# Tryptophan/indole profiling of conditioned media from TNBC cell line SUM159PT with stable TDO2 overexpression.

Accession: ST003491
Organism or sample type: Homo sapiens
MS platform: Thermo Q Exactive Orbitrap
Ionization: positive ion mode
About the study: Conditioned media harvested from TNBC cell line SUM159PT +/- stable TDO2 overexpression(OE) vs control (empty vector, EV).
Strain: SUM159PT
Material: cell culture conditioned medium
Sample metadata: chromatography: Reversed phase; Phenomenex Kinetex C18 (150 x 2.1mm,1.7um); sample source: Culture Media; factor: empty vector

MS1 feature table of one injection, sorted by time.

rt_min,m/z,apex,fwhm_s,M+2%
0.88,102.970,4.5e4,7,-
0.88,71.029,2.4e4,7,-
0.88,133.975,1.6e4,2,-
0.88,194.048,3.6e5,1,-
0.88,141.066,2.8e5,1,-
0.88,176.037,1.7e5,1,-
0.88,106.050,1.1e5,17,-
0.88,180.069,8.7e4,1,-
0.88,170.042,6.0e4,1,-
0.88,122.019,5.3e4,8,-
0.88,216.030,4.5e4,1,-
0.88,208.190,3.8e4,1,-
0.88,324.216,3.5e4,5,-
0.88,111.055,3.2e4,11,-
0.88,236.930,2.6e4,6,-
0.88,157.086,2.6e4,4,-
0.88,90.091,2.1e4,5,-
0.88,197.103,1.9e4,2,-
0.88,97.065,1.9e4,5,-
0.89,79.018,5.0e5,51,-
0.89,214.014,4.6e5,1,-
0.89,194.028,2.0e5,2,-
0.89,128.019,9.9e4,19,-
0.89,268.103,9.0e4,1,-
0.89,156.102,4.7e5,1,-
0.89,146.092,4.1e5,1,-
0.89,191.048,2.8e5,1,-
0.89,140.068,2.8e5,2,-
0.89,73.078,9.2e4,1,-
0.89,84.960,6.0e4,8,-
0.89,269.079,5.2e4,3,-
0.89,109.101,3.5e4,13,-
0.89,125.096,2.7e4,12,-
0.90,203.102,3.1e5,2,-
0.90,248.113,2.3e5,2,-
0.90,267.058,1.4e5,2,-
0.91,313.051,4.6e5,1,-
0.91,168.065,4.2e5,1,-
0.91,221.059,4.2e5,1,-
0.91,212.004,4.1e5,2,-
0.91,203.139,3.5e5,1,-
0.91,262.128,3.3e5,1,-
0.91,400.029,3.1e5,1,-
0.91,113.034,2.8e5,1,-
0.91,124.039,2.7e5,1,-
0.91,144.605,2.7e5,1,-
0.91,286.150,2.7e5,1,-
0.91,244.128,2.7e5,1,-
0.91,250.134,2.5e5,1,-
0.91,334.975,2.3e5,2,-
0.91,209.055,2.2e5,1,-
0.91,172.133,2.2e5,1,-
0.91,300.120,2.2e5,1,-
0.91,138.043,2.2e5,1,-
0.91,273.107,2.1e5,1,-
0.91,219.097,2.0e5,2,-
0.91,230.113,1.9e5,1,-
0.91,280.048,1.6e5,2,-
0.91,74.024,1.3e5,1,-
0.91,233.113,1.2e5,1,-
0.91,94.515,1.1e5,1,-
0.91,106.023,1.0e5,2,-
0.91,211.118,9.4e4,1,-
0.91,248.149,8.0e4,2,-
0.91,156.138,7.0e4,1,-
0.91,241.980,4.9e4,6,-
0.91,151.018,4.3e4,2,-
0.91,258.108,5.9e5,1,-
0.91,193.035,5.5e5,2,-
0.91,187.107,5.4e5,1,-
0.91,131.047,4.9e5,1,-
0.91,233.982,4.9e5,2,-
0.91,147.029,4.7e5,1,-
0.91,251.069,4.6e5,1,-
0.91,175.024,4.4e5,1,-
0.91,229.154,4.3e5,1,-
0.91,123.055,4.0e5,2,-
0.91,160.043,3.7e5,1,-
0.91,139.002,3.7e5,1,-
0.91,88.039,3.2e5,2,-
0.91,115.028,3.2e5,3,-
0.91,132.102,3.1e5,1,-
0.91,230.102,2.9e5,1,-
0.91,227.102,2.9e5,1,-
0.91,158.154,2.7e5,2,-
0.91,103.125,2.6e5,1,-
0.91,158.092,2.5e5,1,-
0.91,288.202,2.3e5,1,-
0.91,74.096,2.3e5,1,-
0.91,245.113,2.3e5,1,-
0.91,247.139,2.2e5,1,-
0.91,144.102,2.2e5,2,-
0.91,86.096,2.2e5,2,-
0.91,250.037,2.1e5,1,-
0.91,242.997,2.1e5,2,-
0.91,157.013,2.1e5,1,-
0.91,88.075,1.9e5,4,-
0.91,103.050,1.8e5,66,-
0.91,99.055,1.6e5,57,-
0.91,319.139,1.6e5,1,-
0.91,245.149,1.5e5,2,-
0.91,335.977,1.5e5,1,-
0.91,174.034,1.4e5,3,-
0.91,166.053,1.3e5,1,-
0.91,88.112,1.3e5,1,-
0.91,202.180,1.3e5,1,-
0.91,178.086,1.3e5,1,-
0.91,117.066,1.3e5,19,-
0.91,346.124,1.3e5,1,-
0.91,130.525,1.3e5,2,-
0.91,126.537,1.2e5,2,-
0.91,287.979,1.2e5,2,-
0.91,142.086,1.1e5,2,-
0.91,188.023,1.1e5,2,-
0.91,113.021,1.0e5,1,-
0.91,85.028,9.7e4,2,-
0.91,100.023,9.7e4,3,-
0.91,159.036,9.6e4,1,-
0.91,314.021,9.4e4,2,-
0.91,138.066,9.2e4,2,-
0.91,155.028,8.8e4,2,-
0.91,94.065,8.7e4,2,-
0.91,242.982,7.5e4,2,-
0.91,190.082,7.4e4,2,-
0.91,202.118,6.9e4,2,-
0.91,202.987,6.4e4,2,-
0.91,183.989,5.8e4,10,-
0.91,177.024,5.1e4,3,-
0.91,295.059,5.0e4,2,-
0.92,229.974,4.3e5,2,-
0.92,159.028,4.2e5,2,-
0.92,146.042,3.2e5,2,-
0.92,271.000,3.1e5,2,-
0.92,363.024,2.8e5,2,-
0.92,134.534,2.6e5,2,-
0.92,275.008,2.4e5,2,-
0.92,354.029,2.4e5,1,-
0.92,213.123,2.1e5,2,-
0.92,246.055,1.8e5,2,-
0.92,318.998,1.7e5,2,-
0.92,334.070,1.7e5,2,-
0.92,475.051,1.4e5,2,-
0.92,120.536,1.3e5,2,-
0.92,85.052,1.2e5,1,-
0.92,111.531,1.2e5,2,-
0.92,262.050,1.1e5,1,-
0.92,170.976,1.1e5,3,-
0.92,264.045,9.5e4,2,-
0.92,348.988,9.1e4,1,-
0.92,290.044,8.4e4,2,-
0.92,343.044,8.2e4,1,-
0.92,155.974,6.8e4,2,-
0.92,229.011,5.9e4,2,-
0.92,127.075,5.9e4,11,-
0.92,123.080,5.4e4,4,-
0.92,121.966,5.3e4,21,-
0.92,650.945,4.5e4,4,-
0.92,193.058,2.4e5,1,-
0.92,319.089,1.9e5,1,-
0.92,133.515,1.8e5,2,-
0.92,208.154,1.5e5,1,-
0.92,255.028,1.5e5,2,-
0.92,87.092,1.4e5,43,-
0.92,260.972,1.3e5,2,-
0.92,185.984,8.5e4,2,-
0.92,109.028,8.5e4,2,-
0.92,303.056,7.7e4,1,-
0.92,236.997,7.7e4,3,-
0.92,143.539,7.5e4,1,-
0.92,98.071,7.2e4,33,-
0.92,107.040,6.2e4,3,-
0.92,214.002,5.7e4,2,-
0.92,283.263,4.9e4,20,-
0.92,142.982,4.2e4,3,-
0.92,227.998,3.8e4,2,-
0.93,174.014,2.1e5,1,-
0.93,135.003,1.9e5,2,-
0.93,279.158,1.8e5,69,-
0.93,162.076,1.4e5,1,-
0.93,216.050,1.2e5,3,-
0.93,202.029,1.0e5,7,-
0.93,103.520,9.7e4,3,-
0.93,156.023,8.4e4,3,-
0.93,144.065,7.8e4,3,-
0.93,211.038,7.4e4,4,-
0.93,195.061,5.7e4,3,-
0.93,99.013,4.7e4,1,-
0.93,177.051,3.8e4,1,-
0.93,365.105,3.3e4,3,-
0.94,141.959,5.7e5,39,-
0.94,118.122,3.2e5,1,-
0.94,159.969,2.7e5,38,-
0.94,194.067,1.8e5,1,-
0.94,197.057,1.6e5,1,-
0.94,194.084,1.3e5,1,-
0.94,172.977,7.1e4,14,-
0.94,283.069,3.1e4,5,-
0.94,199.169,2.8e4,6,-
0.94,205.118,3.1e5,1,-
0.94,114.055,1.4e5,2,-
0.94,132.065,1.2e5,3,-
0.95,183.078,1.7e5,1,-
0.95,73.065,5.4e4,17,-
0.95,220.036,4.9e4,1,-
0.95,317.055,3.0e4,3,-
0.95,185.153,2.9e4,11,-
0.95,116.972,2.7e4,6,-
0.95,133.927,2.7e4,13,-
0.95,92.071,2.2e4,3,-
0.95,125.060,2.1e4,5,-
0.95,121.065,3.0e5,1,-
0.95,233.149,2.6e5,2,-
0.95,137.060,2.5e5,1,-
0.95,91.054,2.3e5,1,-
0.95,226.045,2.1e5,1,-
0.95,87.044,2.0e5,2,-
0.95,118.065,2.0e5,2,-
0.95,95.049,1.8e5,1,-
0.95,363.154,1.7e5,1,-
0.95,247.128,1.5e5,2,-
0.95,107.049,1.0e5,1,-
0.95,420.179,7.7e4,1,-
0.95,212.053,7.2e4,1,-
0.95,310.222,6.2e4,2,-
0.95,266.033,4.6e4,2,-
0.95,110.009,4.2e4,10,-
0.95,111.080,2.0e4,3,-
0.96,374.104,2.7e5,2,-
0.96,205.050,2.4e5,1,-
0.96,232.129,1.7e5,2,-
0.96,99.014,1.1e5,2,-
0.96,190.071,9.3e4,1,-
0.96,99.044,9.2e4,47,-
0.96,116.966,7.1e4,10,-
0.96,89.071,4.7e4,6,-
0.96,208.063,4.0e4,4,-
0.96,71.029,3.1e4,11,-
0.96,143.070,3.1e4,6,-
0.96,146.081,2.8e4,2,-
0.96,157.086,2.7e4,4,-
0.96,331.976,2.1e4,3,-
0.96,140.986,2.0e4,4,-
0.97,88.023,3.3e5,7,-
0.97,181.053,1.4e5,2,-
0.97,110.521,7.7e4,3,-
0.97,268.103,5.1e4,2,-
0.97,322.076,4.4e4,2,-
0.97,369.692,3.1e4,2,-
0.97,174.124,4.4e5,2,-
0.97,191.055,9.5e4,2,-
0.97,143.034,5.5e4,2,-
0.97,213.037,4.0e4,2,-
0.98,138.066,3.3e5,2,-
0.98,180.077,2.9e5,2,-
0.98,120.023,2.8e5,4,-
0.98,80.948,4.0e4,15,-
0.98,354.078,5.0e5,2,9
0.98,376.060,7.9e4,2,-
0.98,259.092,7.2e4,2,-
0.98,112.062,2.4e4,5,-
0.99,261.660,2.3e5,2,-
0.99,158.081,1.7e5,2,-
0.99,129.102,7.6e4,1,-
0.99,195.138,2.4e4,5,-
1.00,162.998,3.7e5,38,-
1.00,172.956,3.7e5,19,-
1.00,249.053,2.1e5,1,-
1.00,213.979,1.9e5,2,-
1.00,255.006,1.7e5,2,-
1.00,69.070,1.7e5,1,-
1.00,233.149,1.2e5,1,-
1.00,210.043,1.2e5,2,-
1.00,275.007,1.2e5,1,-
1.00,239.033,9.2e4,2,-
1.00,297.057,9.2e4,1,-
1.00,176.092,8.3e4,2,-
1.00,131.529,7.9e4,1,-
1.00,117.518,6.8e4,2,-
1.00,181.008,5.6e4,2,-
1.00,179.013,4.5e4,2,-
1.00,73.028,4.4e4,2,-
1.00,215.979,4.0e4,8,-
1.00,188.997,4.0e4,2,-
1.00,100.087,3.9e4,37,-
1.00,198.971,3.9e4,3,-
1.00,208.191,3.5e4,5,-
1.00,288.948,3.1e4,43,-
1.00,375.993,3.0e4,12,-
1.00,227.200,2.9e4,40,-
1.00,172.152,2.5e4,5,-
1.00,72.937,2.5e4,4,-
1.00,112.076,2.4e4,2,-
1.00,137.096,2.3e4,4,-
1.00,224.128,2.3e4,4,-
1.00,171.959,2.3e4,5,-
1.00,171.138,2.1e4,3,-
1.00,170.961,1.9e4,2,-
1.00,170.092,1.6e5,2,-
1.00,194.117,1.3e5,2,-
1.00,284.019,7.1e4,2,-
1.00,207.008,6.5e4,2,-
1.00,310.021,5.0e4,14,-
1.00,389.988,3.5e4,14,-
1.00,123.964,2.6e4,15,-
1.00,97.028,2.4e4,17,-
1.00,312.020,2.0e4,3,-
1.00,123.080,2.0e4,4,-
1.00,235.169,1.9e4,4,-
1.00,153.998,1.6e4,3,-
1.01,262.037,5.4e5,2,-
1.01,233.113,2.6e5,2,-
1.01,229.118,1.2e5,2,-
1.01,99.013,1.1e5,3,-
1.01,301.473,3.1e4,3,-
1.01,183.138,1.7e4,3,-
1.02,104.070,3.0e5,2,-
1.02,247.128,2.1e5,3,-
1.02,110.522,1.3e5,4,-
1.02,163.042,9.7e4,4,-
1.02,283.001,5.0e4,4,-
1.02,191.040,3.7e4,2,-
1.02,143.081,3.1e4,4,-
1.02,157.086,2.1e4,6,-
1.02,220.081,8.0e4,1,-
1.02,383.695,4.4e4,3,-
1.03,276.144,1.2e5,2,-
1.03,99.013,1.2e5,2,-
1.03,84.960,4.9e4,42,-
1.03,79.519,3.3e4,7,-
1.03,89.507,5.4e5,2,-
1.03,154.084,4.0e5,1,-
1.03,294.154,3.3e5,2,-
1.03,70.013,2.6e5,2,-
1.03,261.144,2.3e5,1,-
1.03,87.093,2.1e5,1,-
1.03,201.087,2.0e5,2,-
1.03,263.105,1.8e5,1,-
1.03,477.103,9.5e4,1,-
1.03,257.080,6.9e4,1,-
1.03,127.075,6.6e4,4,-
1.03,84.057,6.3e4,3,-
1.03,143.106,5.2e4,2,-
1.03,128.118,5.1e4,22,-
1.03,111.092,4.9e4,13,-
1.03,142.948,4.7e4,10,-
1.03,142.097,3.8e4,4,-
1.03,151.950,3.8e4,44,-
1.03,72.044,3.5e4,19,-
1.03,102.066,3.3e4,17,-
1.03,193.930,3.0e4,5,-
1.03,213.184,3.0e4,12,-
1.03,156.102,2.7e4,8,-
1.03,96.961,2.5e4,3,-
1.04,176.065,1.8e5,1,-
1.04,210.127,1.7e5,69,-
1.04,126.103,7.6e4,42,-
1.04,294.057,7.5e4,2,-
1.04,208.039,5.8e4,6,-
1.04,370.200,5.6e4,1,-
1.04,157.122,3.9e4,12,-
1.04,124.041,3.8e4,5,-
1.04,114.964,3.3e4,32,-
1.04,393.001,2.9e4,13,-
1.04,151.061,4.7e5,2,-
1.04,202.118,2.9e5,2,-
1.04,176.037,2.4e5,2,-
1.04,146.980,1.5e5,15,-
1.04,213.983,8.8e4,5,-
1.04,91.024,4.2e4,5,-
1.04,140.962,3.8e4,3,-
1.04,144.043,3.6e4,35,-
1.04,138.055,3.4e4,5,-
1.04,234.956,3.3e4,19,-
1.04,391.985,3.2e4,12,-
1.04,82.022,3.2e4,3,-
1.04,129.979,3.2e4,18,-
1.04,127.086,2.9e4,26,-
1.04,148.953,2.1e4,6,-
1.05,144.982,3.3e5,19,-
1.05,151.035,2.4e5,49,-
1.05,312.120,2.2e5,1,-
1.05,140.082,1.2e5,3,-
1.05,174.022,7.3e4,1,-
1.05,122.019,6.2e4,41,-
1.05,87.055,5.5e4,44,-
1.05,189.980,3.4e4,18,-
1.05,210.024,3.3e4,41,-
1.05,153.033,3.3e4,43,-
1.05,236.930,2.4e4,27,-
1.06,203.139,3.2e5,2,-
1.06,354.011,2.4e5,14,41
1.06,172.133,2.3e5,2,-
1.06,308.206,2.2e5,2,-
1.06,234.133,6.2e4,1,-
1.06,337.014,5.5e4,17,-
1.06,218.983,4.1e4,7,-
1.06,139.963,3.6e4,11,-
1.06,114.967,3.4e4,37,-
1.06,210.061,3.0e4,5,-
1.06,98.955,2.1e4,35,-
